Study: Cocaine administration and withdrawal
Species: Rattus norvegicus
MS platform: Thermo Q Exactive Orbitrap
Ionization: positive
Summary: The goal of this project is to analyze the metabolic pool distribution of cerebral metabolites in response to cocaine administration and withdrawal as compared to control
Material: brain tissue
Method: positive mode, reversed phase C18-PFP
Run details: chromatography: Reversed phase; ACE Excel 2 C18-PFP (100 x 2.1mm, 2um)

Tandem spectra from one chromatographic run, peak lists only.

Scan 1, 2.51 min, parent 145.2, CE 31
85.1[100]
127.1[49]
86.2[6]
103.2[5]
99.2[3]

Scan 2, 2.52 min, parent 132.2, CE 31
86.1[100]

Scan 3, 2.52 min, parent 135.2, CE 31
89.2[100]

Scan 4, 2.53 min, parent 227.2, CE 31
209.2[100]
100.2[6]
210.2[3]

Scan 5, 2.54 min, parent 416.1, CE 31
399.0[100]
343.1[4]

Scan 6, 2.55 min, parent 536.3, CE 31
524.3[100]
484.5[8]
490.3[8]
493.1[7]
520.9[5]
437.5[5]
478.6[5]
450.4[4]
491.1[3]
449.3[3]
508.3[3]
471.5[3]
509.5[3]
156.2[3]
462.4[2]
377.3[2]
518.9[2]

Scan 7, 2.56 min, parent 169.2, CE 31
151.1[100]
152.2[18]

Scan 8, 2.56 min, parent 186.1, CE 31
110.1[100]
167.1[31]
111.1[11]
169.0[6]
168.1[6]
157.1[3]
170.1[2]
139.0[2]

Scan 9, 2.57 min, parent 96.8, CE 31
69.0[100]
79.3[46]
55.1[43]
67.1[26]
57.3[7]

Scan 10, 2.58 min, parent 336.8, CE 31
295.2[100]
319.2[94]
291.2[89]
309.2[73]
290.2[48]
318.3[42]
308.0[41]
278.2[40]
304.3[38]
293.1[36]
310.2[34]
320.2[29]
292.1[29]
277.2[26]
187.1[20]
279.3[17]
328.4[15]
327.6[15]
251.3[14]
188.1[13]
169.0[13]
236.7[12]
276.1[12]
294.2[11]
321.2[10]
286.5[9]
280.4[9]
305.2[9]

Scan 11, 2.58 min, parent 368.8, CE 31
185.2[100]
339.1[42]
341.2[38]
338.2[32]
350.2[31]
352.2[23]
327.2[22]
351.1[19]
298.2[17]
309.3[16]
297.1[15]
349.4[15]
353.2[14]
324.1[14]
323.2[13]
326.2[13]
325.4[13]
284.4[11]
340.1[11]
320.6[10]
310.1[10]
342.2[10]
356.7[9]
361.2[9]
322.3[9]
360.4[7]
359.2[7]
342.9[6]

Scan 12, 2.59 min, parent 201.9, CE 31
159.0[100]
143.2[72]
184.1[48]
183.1[30]
185.1[24]
160.2[23]
156.1[20]
173.2[16]
155.0[13]
128.9[12]
174.3[8]
141.2[8]
187.2[7]
142.1[7]
192.6[6]
144.1[6]
169.2[6]
111.1[5]
157.1[5]
172.2[4]
175.2[3]
202.1[3]
165.0[3]
126.3[3]
124.4[3]
145.6[3]
109.1[3]
140.1[3]

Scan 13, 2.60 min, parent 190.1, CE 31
172.0[100]
190.1[22]
173.1[8]
144.1[8]

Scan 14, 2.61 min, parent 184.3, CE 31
110.1[100]
167.1[30]
109.2[10]
166.2[3]

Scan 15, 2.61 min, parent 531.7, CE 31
519.7[100]
479.8[7]
430.5[6]
490.3[6]
488.4[5]
445.8[4]
508.3[3]
156.1[3]
482.6[3]
449.2[2]
377.1[2]
507.1[2]
462.4[2]
480.6[2]
421.4[2]
485.7[2]

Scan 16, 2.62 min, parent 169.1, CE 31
151.1[100]
150.1[21]
152.2[3]

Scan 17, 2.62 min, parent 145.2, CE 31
85.1[100]
127.1[46]
86.1[7]
103.1[5]
99.2[3]

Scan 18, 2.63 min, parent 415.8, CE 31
356.1[100]
398.1[69]
399.1[59]
397.1[51]
357.1[32]
406.5[26]
355.4[25]
388.0[16]
327.2[15]
407.5[12]
225.2[11]
381.1[11]
370.1[10]
358.6[10]
340.0[9]
384.2[9]
386.1[9]
387.2[8]
257.4[8]
329.1[8]
369.0[8]
342.5[8]
371.1[7]
339.2[7]
313.1[7]
265.2[7]
250.0[7]
371.9[6]

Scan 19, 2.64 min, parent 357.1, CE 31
340.1[100]

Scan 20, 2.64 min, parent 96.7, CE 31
79.2[100]
69.2[82]
67.9[28]
55.3[28]
97.0[20]
53.2[4]

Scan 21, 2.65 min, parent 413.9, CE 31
355.0[100]
396.3[39]
397.2[39]
395.3[25]
328.1[22]
368.2[11]
369.3[11]
383.8[11]
405.5[11]
367.3[10]
386.3[9]
404.4[9]
353.5[8]
340.3[8]
337.1[7]
385.1[7]
156.1[7]
341.4[6]
249.1[6]
355.7[5]
398.2[5]
342.2[5]
357.5[4]
370.2[4]
233.1[4]
311.4[4]
376.4[4]
391.3[3]

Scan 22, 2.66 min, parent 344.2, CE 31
327.2[100]

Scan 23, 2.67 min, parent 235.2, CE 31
86.1[100]
87.1[5]

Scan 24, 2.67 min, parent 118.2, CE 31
72.1[100]

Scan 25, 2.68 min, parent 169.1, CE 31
151.2[100]
150.2[28]

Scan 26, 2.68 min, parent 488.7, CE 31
276.1[100]
479.8[46]
259.1[35]
165.2[17]
277.2[13]
242.1[10]
441.0[7]
449.2[6]
260.2[5]
478.0[5]
156.2[4]
447.4[4]
423.3[4]
475.1[4]
476.1[3]
472.7[3]
469.1[3]
166.1[3]
454.2[2]
441.9[2]
470.5[2]
278.1[2]
248.1[2]

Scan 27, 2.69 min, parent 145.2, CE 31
85.1[100]
127.2[50]
86.2[7]
103.1[6]
99.2[3]

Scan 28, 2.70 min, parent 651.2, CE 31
559.6[100]
559.0[94]
276.2[57]
639.8[26]
553.2[25]
259.1[21]
605.3[17]
639.0[12]
536.1[9]
277.2[8]
242.0[7]
596.2[6]
553.9[6]
606.4[5]
522.3[5]
560.8[3]
633.7[3]
423.6[3]
260.2[3]
630.0[3]
631.2[3]
592.5[3]
632.9[3]
243.2[2]

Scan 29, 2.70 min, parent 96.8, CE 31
79.2[100]
69.1[76]
55.1[30]
67.2[12]
82.2[5]
97.2[4]
68.2[3]

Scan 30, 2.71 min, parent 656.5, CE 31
645.1[100]
644.4[37]
595.5[35]
643.5[13]
647.6[12]
623.4[10]
591.2[8]
636.9[8]
627.6[6]
569.4[6]
563.2[5]
630.0[5]
546.0[5]
245.0[5]
416.1[5]
642.8[4]
528.2[4]
638.4[4]
639.3[3]
630.8[3]
217.2[2]
341.2[2]
518.3[2]
319.2[2]
586.6[2]
593.3[2]

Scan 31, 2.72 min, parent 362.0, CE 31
344.1[100]

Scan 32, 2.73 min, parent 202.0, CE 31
156.1[100]
155.1[26]
185.0[9]
154.2[6]
157.1[4]
184.0[3]

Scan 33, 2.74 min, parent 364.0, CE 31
346.1[100]
345.1[48]

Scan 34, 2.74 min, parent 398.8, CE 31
354.1[100]
380.1[98]
352.1[98]
341.1[74]
217.9[63]
369.4[57]
263.9[49]
270.0[48]
200.2[43]
244.1[41]
307.3[40]
381.2[39]
383.5[39]
354.9[37]
371.1[33]
328.2[29]
370.3[27]
326.4[27]
296.4[26]
245.0[26]
377.9[24]
368.3[24]
247.0[23]
225.9[23]
285.3[22]
156.3[22]
323.4[21]
268.2[20]

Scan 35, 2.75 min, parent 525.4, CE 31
483.8[100]
511.6[91]
514.7[47]
245.1[35]
515.8[21]
217.1[17]
416.2[11]
427.3[10]
512.3[9]
319.2[7]
476.5[7]
504.6[6]
443.2[5]
337.9[5]
484.8[5]
510.1[5]
502.6[5]
495.4[5]
472.8[5]
156.1[4]
359.0[4]
181.1[4]
427.9[4]
341.1[3]
475.0[3]
320.3[3]
244.4[3]
517.9[3]

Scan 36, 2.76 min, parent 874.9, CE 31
823.1[100]
793.5[50]
823.9[48]
836.5[44]
830.4[39]
862.7[39]
664.0[39]
817.3[32]
853.8[30]
863.3[30]
720.8[27]
853.0[21]
829.1[20]
831.0[19]
674.3[18]
788.8[17]
691.2[16]
563.2[16]
787.5[15]
837.3[15]
681.8[14]
857.7[14]
664.7[14]
528.1[13]
551.4[13]
864.0[13]
673.2[12]
761.2[12]

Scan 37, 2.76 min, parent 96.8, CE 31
68.6[100]
55.1[68]
79.2[58]
69.2[35]
97.2[17]

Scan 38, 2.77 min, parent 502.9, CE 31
451.7[100]
447.5[91]
177.1[30]
205.1[22]
333.1[17]
483.9[12]
494.1[10]
449.1[7]
488.7[6]
442.9[3]
206.0[3]
490.2[2]
178.2[2]
485.2[2]
452.8[2]

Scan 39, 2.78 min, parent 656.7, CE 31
644.8[100]
595.4[22]
591.2[15]
647.3[13]
623.4[12]
643.3[12]
596.1[11]
630.1[8]
569.2[8]
245.2[6]
627.8[6]
636.7[6]
528.0[4]
416.2[4]
587.0[3]
646.0[3]
642.7[3]
563.4[3]
612.4[3]
638.9[3]
619.1[2]
644.2[2]
546.1[2]
564.3[2]
535.3[2]

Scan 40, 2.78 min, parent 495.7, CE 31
276.1[100]
259.1[32]
487.3[26]
486.6[23]
277.2[12]
165.2[11]
242.1[10]
449.3[7]
260.2[6]
426.6[5]
441.0[4]
450.5[3]
304.8[3]
350.4[3]
482.0[3]
166.3[3]
156.1[3]
483.9[3]
437.4[2]
472.1[2]
454.8[2]
466.3[2]
438.3[2]

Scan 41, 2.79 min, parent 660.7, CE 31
568.7[100]
276.1[36]
648.7[15]
259.1[14]
562.7[12]
569.5[7]
549.9[5]
605.4[5]
277.2[5]
645.1[4]
606.3[3]
242.1[3]
614.9[3]
647.8[3]
643.1[3]

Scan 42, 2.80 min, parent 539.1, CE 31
377.2[100]

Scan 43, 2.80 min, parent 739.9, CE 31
644.8[100]
674.2[69]
669.9[43]
681.5[38]
263.1[23]
687.3[18]
726.5[14]
699.0[14]
235.2[14]
664.0[11]
569.1[11]
578.3[10]
675.4[10]
682.5[9]
692.6[8]
334.1[7]
684.7[6]
665.2[6]
449.0[5]
559.9[5]
730.7[5]
720.8[4]
691.9[4]
606.5[4]
727.4[4]
717.6[4]
627.9[4]
710.3[3]

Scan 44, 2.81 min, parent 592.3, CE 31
483.9[100]
511.4[28]
235.1[24]
263.0[23]
504.1[15]
426.1[14]
448.5[13]
512.5[10]
566.9[10]
552.4[9]
515.9[9]
559.2[8]
449.3[8]
434.7[7]
513.4[7]
569.7[7]
426.9[6]
579.1[5]
569.0[5]
578.3[4]
544.0[4]
581.7[4]
334.2[4]
236.0[4]
431.2[4]
539.5[4]
264.1[4]
430.2[4]

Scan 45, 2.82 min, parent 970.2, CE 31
943.7[100]
929.7[91]
940.4[58]
944.6[50]
925.9[47]
957.6[36]
897.1[33]
924.3[30]
926.7[20]
959.4[20]
947.2[19]
954.1[19]
956.6[17]
936.8[16]
923.1[15]
920.5[15]
922.2[15]
937.6[14]
960.1[14]
899.9[14]
916.6[13]
948.9[13]
894.2[13]
921.3[13]
903.0[13]
941.4[13]
934.9[12]
893.3[12]

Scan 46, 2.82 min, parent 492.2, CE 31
276.1[100]
483.3[36]
259.1[32]
165.1[17]
277.1[13]
242.1[12]
474.8[8]
260.1[7]
478.8[5]
440.8[5]
457.8[5]
449.3[4]
482.5[4]
475.4[4]
451.0[3]
430.3[3]
468.4[3]
156.2[3]
278.1[3]
443.2[3]
445.7[2]
361.9[2]
473.6[2]
243.1[2]
470.4[2]
384.6[2]
446.6[2]
375.8[2]

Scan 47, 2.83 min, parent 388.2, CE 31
371.2[100]

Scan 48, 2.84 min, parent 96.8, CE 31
69.1[100]
55.2[24]
79.1[15]
97.1[11]
67.2[9]
82.0[7]

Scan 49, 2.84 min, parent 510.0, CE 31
454.5[100]
458.8[79]
177.2[26]
205.0[24]
333.2[15]
501.1[7]
449.3[5]
496.9[4]
178.2[4]
493.3[4]
495.7[4]
206.0[3]
350.2[3]
334.2[2]
450.0[2]
453.9[2]

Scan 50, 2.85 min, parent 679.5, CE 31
605.5[100]
606.3[24]
568.9[22]
599.5[20]
611.3[18]
668.0[15]
633.5[10]
550.1[9]
667.2[8]
333.2[7]
607.3[4]
600.2[4]
437.5[4]
568.3[4]
205.1[3]
562.5[3]
665.7[3]
634.4[3]
661.4[3]
551.1[2]

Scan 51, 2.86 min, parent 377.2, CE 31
243.1[100]
359.2[14]
244.1[12]
360.2[2]
